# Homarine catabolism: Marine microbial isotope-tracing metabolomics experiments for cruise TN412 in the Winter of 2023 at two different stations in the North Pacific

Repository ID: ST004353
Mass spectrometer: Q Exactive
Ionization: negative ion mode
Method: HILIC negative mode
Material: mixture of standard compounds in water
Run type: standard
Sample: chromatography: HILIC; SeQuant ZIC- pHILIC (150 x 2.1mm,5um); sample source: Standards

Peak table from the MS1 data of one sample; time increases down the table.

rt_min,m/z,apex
11.28,159.067,1.0e5
11.28,96.976,9.8e4
11.28,95.024,9.1e4
11.28,81.045,8.7e4
11.28,147.067,8.0e4
11.28,175.062,8.0e4
11.28,107.024,7.4e4
11.28,138.066,6.3e4
11.28,124.051,6.2e4
11.28,111.055,6.1e4
11.28,111.019,5.5e4
11.28,97.040,5.3e4
11.28,94.992,4.5e4
11.28,135.982,3.8e4
11.28,310.898,3.7e4
11.28,221.445,2.8e4
11.30,140.965,1.2e5
11.30,163.062,8.9e4
11.30,198.956,7.9e4
11.30,74.024,3.6e4
11.31,61.027,7.0e4
11.33,172.976,1.4e5
11.33,141.000,1.0e5
11.33,168.049,3.3e4
11.35,339.904,3.6e4
11.36,220.945,3.9e4
11.36,116.079,2.6e4
11.38,156.000,7.7e4
11.38,115.003,3.7e4
11.38,174.940,3.6e4
11.38,255.923,3.6e4
11.39,136.978,2.1e4
11.41,211.278,3.8e4
11.42,300.924,4.7e4
11.42,193.973,4.6e4
11.42,173.977,4.0e4
11.44,174.974,4.4e4
11.45,61.998,1.0e5
11.45,257.948,4.5e4
11.45,87.008,3.8e4
